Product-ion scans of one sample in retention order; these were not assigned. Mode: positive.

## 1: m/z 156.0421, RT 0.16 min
[72.9373,531] [74.0967,190] [77.9125,42]
[90.9478,183] [113.9637,612] [114.9660,68]
[115.9639,107] [130.0627,80] [131.9742,314]
[132.9591,57] [132.9763,40] [133.9742,44]
[142.9667,79] [156.0420,999]

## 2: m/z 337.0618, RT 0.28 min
[62.9821,38] [72.0810,18] [80.9479,15]
[132.0031,173] [134.0187,13] [138.0524,71]
[140.0685,15] [146.0187,69] [160.0344,32]
[164.0295,29] [175.0454,90] [178.0086,61]
[182.0419,17] [189.0607,19] [191.0403,29]
[203.0765,157] [204.0244,293] [217.0560,64]
[221.0527,19] [221.0872,61] [233.0509,56]
[235.0667,19] [247.0666,73] [261.0453,31]
[265.0639,35] [279.0560,178] [293.0710,12]
[337.0614,999]

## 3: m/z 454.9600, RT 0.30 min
[80.9480,437] [96.9217,188] [117.0055,33]
[243.0654,43] [285.3160,38] [308.6743,38]
[331.0443,192] [381.0249,64] [396.9907,999]
[418.9815,620] [423.7106,33]

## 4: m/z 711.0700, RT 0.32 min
[72.8935,49] [88.0034,54] [138.0539,54]
[203.0768,80] [204.0251,249] [218.9783,55]
[279.0560,68] [337.0615,999] [338.0643,67]
[353.0362,508] [359.0424,91] [375.0170,347]
[485.3569,66] [525.2513,60]

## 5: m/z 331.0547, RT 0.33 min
[56.9652,282] [72.9599,43] [109.9915,42]
[125.1072,78] [128.0020,36] [142.0176,70]
[144.0332,50] [146.0125,44] [160.0285,35]
[164.0229,78] [172.0282,41] [181.0649,66]
[183.0439,42] [197.0598,42] [199.0752,141]
[200.0231,48] [201.0541,61] [217.0855,57]
[225.0548,414] [231.0660,53] [243.0650,406]
[251.0339,43] [261.0753,102] [269.0441,261]
[287.0547,708] [288.0581,35] [305.0653,197]
[331.0521,999]

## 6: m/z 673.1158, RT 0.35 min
[132.0027,41] [199.9905,44] [203.0758,40]
[204.0243,90] [315.0791,905] [337.0613,999]
[338.0653,35] [359.0422,31] [381.0255,371]

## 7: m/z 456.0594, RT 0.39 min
[56.9652,39] [199.0749,39] [225.0545,208]
[243.0650,201] [261.0754,56] [269.0443,126]
[287.0546,499] [305.0648,175] [331.0444,999]
[332.0470,57] [349.0540,49]

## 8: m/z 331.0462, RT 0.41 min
[56.9652,400] [72.9599,72] [125.1073,101]
[130.0176,49] [142.0176,77] [144.0328,76]
[146.0123,65] [164.0230,129] [172.0280,73]
[181.0647,80] [183.0441,50] [197.0600,48]
[199.0384,42] [199.0751,252] [200.0232,65]
[201.0546,91] [213.0546,60] [217.0859,83]
[225.0546,675] [231.0652,69] [243.0649,667]
[251.0329,62] [261.0757,151] [269.0444,373]
[287.0545,999] [288.0569,59] [305.0651,323]
[331.0489,831]

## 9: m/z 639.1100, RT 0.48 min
[99.1228,62] [132.0655,391] [158.1506,69]
[160.0601,999] [203.9412,61] [228.2443,67]
[243.0633,74] [293.0978,527] [303.0272,94]
[347.0172,341] [482.1444,72] [490.5322,89]

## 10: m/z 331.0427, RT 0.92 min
[56.9653,315] [125.1074,98] [142.0172,96]
[144.0333,64] [160.0273,64] [164.0227,82]
[199.0757,275] [216.9130,61] [225.0546,478]
[231.0637,80] [243.0650,755] [261.0756,91]
[269.0419,434] [287.0547,999] [305.0647,329]

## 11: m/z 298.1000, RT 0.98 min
[61.0110,62] [97.0283,33] [136.0617,999]

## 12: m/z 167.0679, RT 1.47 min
[84.9598,441] [102.9701,75] [112.1064,47]
[120.0807,999] [120.9808,57] [121.0842,188]
[142.9672,59]

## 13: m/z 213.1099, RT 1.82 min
[57.9765,55] [70.0654,351] [88.0757,106]
[213.1092,999]

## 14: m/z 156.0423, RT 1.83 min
[72.9374,564] [74.0966,241] [90.9477,245]
[108.9584,60] [113.9635,575] [114.9654,82]
[115.9641,98] [130.0626,63] [131.9745,240]
[133.9753,51] [142.0981,48] [142.9671,62]
[156.0422,999]

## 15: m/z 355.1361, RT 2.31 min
[54.9427,53] [78.0236,64] [89.9868,54]
[93.9130,60] [139.1434,72] [190.1226,441]
[295.1146,72] [355.1365,999]

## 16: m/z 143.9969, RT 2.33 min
[62.9295,77] [84.9598,999] [97.0076,79]
[102.9704,230] [103.9555,105] [120.0235,211]
[120.9806,103] [121.9659,456] [122.0191,602]

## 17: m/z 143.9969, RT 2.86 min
[62.9295,95] [84.9598,999] [97.0077,110]
[102.9702,298] [103.9556,77] [120.0237,186]
[120.9808,97] [121.9661,385] [122.0192,677]

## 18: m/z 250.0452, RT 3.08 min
[60.0051,43] [94.9599,64] [112.0469,68]
[232.1700,270] [239.8763,63] [250.0448,999]

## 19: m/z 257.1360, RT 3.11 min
[71.0908,15] [111.9938,19] [140.0683,104]
[235.0562,18] [257.1359,999]

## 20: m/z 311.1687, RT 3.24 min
[83.0219,73] [208.1307,117] [251.1365,910]
[251.1623,37] [252.1406,34] [311.1693,999]

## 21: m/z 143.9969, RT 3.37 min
[62.9294,85] [84.9598,999] [97.0076,100]
[102.9702,178] [103.9558,32] [120.0236,201]
[120.9807,94] [121.9662,520] [122.0192,650]
[134.0122,41]

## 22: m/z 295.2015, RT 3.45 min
[69.0450,999] [173.1587,55] [295.2014,885]

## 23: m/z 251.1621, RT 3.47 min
[51.0120,16] [97.0161,19] [246.0787,32]
[251.1614,999]

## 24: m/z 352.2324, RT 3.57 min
[231.9055,32] [249.1933,390] [264.9355,37]
[292.1990,772] [293.2023,64] [307.1187,35]
[352.2323,999]

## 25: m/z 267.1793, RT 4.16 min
[68.0468,12] [83.0217,203] [105.0003,15]
[113.9759,13] [148.0049,17] [169.8885,14]
[207.1469,271] [267.1790,999]

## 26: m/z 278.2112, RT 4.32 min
[54.9484,49] [80.9479,337] [141.0961,55]
[278.2108,999]

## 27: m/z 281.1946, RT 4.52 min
[83.0218,178] [107.9717,34] [221.1632,224]
[281.1945,999]

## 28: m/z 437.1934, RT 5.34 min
[89.0092,34] [160.0095,30] [437.1943,999]

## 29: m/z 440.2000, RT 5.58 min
[439.1997,999] [439.2645,229] [440.2018,415]
[440.2664,200]

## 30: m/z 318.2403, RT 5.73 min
[57.0255,43] [68.8862,44] [75.0333,52]
[79.0974,46] [160.8971,54] [203.9462,49]
[242.0938,49] [270.2797,110] [318.2407,999]

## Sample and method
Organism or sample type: Mus musculus
MS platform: Q Exactive
Method: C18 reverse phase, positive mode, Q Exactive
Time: day 64
Strain: C57BL/6N
Social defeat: no (home cage control)
Setting: normal light:dark cycle
Latitude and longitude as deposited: 40.10 N, 107.25 W
Treatment: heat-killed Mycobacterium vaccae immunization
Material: blood plasma
Dataset: ONR Primary - plasma
Repository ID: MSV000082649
